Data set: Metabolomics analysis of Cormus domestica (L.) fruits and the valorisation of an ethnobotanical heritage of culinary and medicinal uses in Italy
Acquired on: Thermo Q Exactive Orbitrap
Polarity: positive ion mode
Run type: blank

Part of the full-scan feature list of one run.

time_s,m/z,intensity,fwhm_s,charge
219,130.159,2.9e7,2,-
221,130.159,3.2e7,6,-
227,116.986,1.3e7,9,-
229,130.159,2.8e7,2,-
230,114.091,2.7e6,148,1
232,134.996,6.5e6,49,-
232,173.985,4.9e6,3,-
232,116.986,1.5e7,4,-
232,171.979,7.3e6,2,-
232,139.953,5.4e6,2,-
232,141.958,5.2e6,2,-
232,173.977,3.2e6,3,-
232,157.963,2.9e6,3,-
232,148.953,2.7e6,2,-
234,130.159,3.1e7,3,-
234,172.979,2.1e7,5,-
234,174.975,1.2e7,5,1
234,118.979,1.1e7,202,-
234,144.982,9.2e6,4,1
234,158.963,6.7e6,5,-
234,149.953,6.2e6,5,-
234,181.979,5.3e6,5,-
234,136.989,5.2e6,96,-
234,125.039,3.5e6,297,-
234,183.976,3.1e6,5,-
234,102.970,2.8e6,4,-
234,126.981,2.0e7,2,-
234,135.982,1.6e7,3,-
234,140.952,1.2e7,5,-
234,128.979,9.3e6,2,-
234,112.966,7.9e6,4,-
234,137.980,6.6e6,3,-
234,160.960,3.9e6,5,1
234,114.964,3.8e6,4,-
234,94.955,3.2e6,4,-
235,142.949,6.9e6,5,1
235,173.985,5.7e6,5,1
235,121.966,5.4e6,4,-
235,151.949,3.8e6,5,1
237,131.162,3.0e6,36,-
239,171.979,5.0e6,3,-
239,144.982,4.4e6,2,-
239,139.953,4.0e6,2,-
239,173.985,3.8e6,7,-
241,130.159,2.6e7,3,-
243,116.986,1.5e7,5,-
250,116.986,1.4e7,7,-
253,130.159,2.4e7,8,-
256,116.986,1.5e7,9,-
260,116.986,1.5e7,3,-
264,116.986,1.5e7,1,-
270,134.996,6.4e6,34,1
270,116.986,1.6e7,3,-
272,130.159,2.4e7,160,-
272,116.986,1.6e7,3,-
277,207.099,4.3e6,18,-
278,209.115,9.8e6,19,-
279,215.125,3.1e6,20,-
281,116.986,1.7e7,6,-
282,116.986,1.6e7,2,-
284,116.986,1.7e7,3,-
287,116.986,1.8e7,3,-
290,116.986,1.8e7,4,-
295,116.986,1.8e7,5,-
298,116.986,1.8e7,3,-
299,210.110,3.0e6,3,1
299,170.117,2.9e6,3,1
301,116.986,1.9e7,3,-
301,134.996,6.5e6,34,-
301,196.003,5.1e6,296,-
304,116.986,2.0e7,3,-
305,134.996,6.6e6,2,-
306,241.068,6.4e7,10,1
306,236.113,2.5e7,10,1
306,264.144,6.6e6,10,1
306,257.042,4.0e6,10,1
306,159.065,2.9e7,10,1
314,129.052,7.0e6,516,-
318,116.986,2.0e7,3,-
323,116.986,2.0e7,4,-
324,116.986,2.1e7,1,-
326,116.986,2.1e7,3,-
329,116.986,2.1e7,3,-
329,237.109,3.7e6,8,-
333,116.986,2.2e7,3,-
335,116.986,2.1e7,4,-
339,116.986,2.2e7,3,-
340,229.141,5.8e6,11,-
342,116.986,2.3e7,2,-
348,116.986,2.3e7,4,-
350,116.986,2.2e7,2,-
351,273.167,3.6e6,9,-
352,163.133,4.8e6,9,1
352,185.115,1.5e7,9,1
354,116.986,2.3e7,2,-
355,257.136,3.0e6,6,1
355,116.986,2.4e7,2,-
356,123.117,1.5e7,14,1
356,107.085,5.5e6,15,1
356,169.122,5.2e6,16,1
356,151.112,4.4e6,11,1
357,223.130,1.7e7,12,1
359,172.206,6.0e6,5,-
362,242.284,3.1e6,3,1
366,116.986,2.4e7,5,-
369,116.986,2.5e7,3,-
373,257.136,5.2e6,3,1
373,211.094,4.9e6,5,1
374,116.986,2.5e7,6,-
379,217.120,5.1e6,4,1
379,235.094,4.4e6,3,1
379,159.117,4.3e6,5,1
380,177.127,5.1e6,5,1
380,191.143,2.9e6,5,1
382,116.986,2.6e7,8,-
386,116.986,2.6e7,6,-
392,116.986,2.6e7,3,-
395,116.986,2.7e7,4,-
398,116.986,2.6e7,3,-
398,299.110,2.8e6,3,1
400,116.986,2.6e7,1,-
407,116.986,2.7e7,4,-
407,134.996,7.1e6,114,-
408,367.136,4.2e6,3,1
408,195.099,3.3e6,5,1
411,116.986,2.8e7,3,-
413,116.986,2.8e7,2,-
416,116.986,2.8e7,3,-
418,116.986,2.9e7,2,-
420,116.986,2.9e7,5,-
421,87.044,2.4e7,2,-
422,250.201,1.5e7,4,1
422,289.096,2.9e6,3,1
422,227.125,3.1e8,3,1
422,205.143,7.8e7,3,1
422,87.044,2.6e7,2,1
422,222.170,2.2e7,3,1
422,243.099,3.8e6,3,1
427,116.986,3.0e7,6,-
429,236.071,2.7e6,4,1
431,244.206,4.9e6,3,1
432,279.156,2.8e6,4,1
433,116.986,3.1e7,4,-
433,225.109,1.2e7,3,1
433,217.143,5.4e6,3,1
433,203.127,3.7e6,3,1
436,116.986,3.0e7,2,-
438,116.986,3.2e7,3,-
438,241.141,4.5e6,4,1
438,209.114,3.0e6,5,-
440,116.986,3.1e7,2,-
444,116.986,3.0e7,3,-
446,116.986,3.3e7,3,-
446,213.146,4.5e7,3,1
446,191.164,6.0e6,3,1
448,251.125,2.7e6,3,1
451,116.986,3.2e7,3,-
452,116.986,3.2e7,2,-
452,130.159,2.3e7,164,-
454,245.078,1.1e7,3,1
454,149.023,4.5e6,3,1
454,223.096,3.2e6,3,1
455,177.054,4.5e6,3,1
456,116.986,3.3e7,3,-
458,116.986,3.2e7,3,-
459,116.986,3.3e7,3,-
462,125.986,4.3e6,85,-
463,158.154,3.9e7,3,1
463,180.136,1.4e7,3,1
463,116.986,3.5e7,2,-
467,116.986,3.4e7,3,-
470,116.986,3.4e7,2,-
470,125.986,4.7e6,4,1
472,116.986,3.5e7,2,-
474,244.190,2.6e6,3,1
475,116.986,3.4e7,3,-
477,262.033,3.2e6,3,1
478,125.986,4.8e6,10,-
478,116.986,3.5e7,3,-
478,282.204,8.8e6,3,1
478,250.178,7.8e6,4,1
478,228.196,6.2e6,3,1
479,279.093,7.6e6,3,1
479,301.075,3.2e6,3,1
481,116.986,3.5e7,5,-
482,226.122,3.3e6,3,-
482,248.104,3.2e6,3,1
483,172.169,1.3e7,3,1
483,194.151,3.6e6,3,1
484,125.986,5.2e6,181,-
484,239.125,6.2e6,3,1
485,217.143,3.1e6,4,1
490,116.986,3.8e7,7,-
491,116.986,3.7e7,1,-
493,271.188,6.8e6,4,1
493,116.986,3.8e7,2,-
495,116.986,3.7e7,3,-
495,255.156,7.0e6,3,1
496,317.136,4.5e6,3,1
498,116.986,3.9e7,2,-
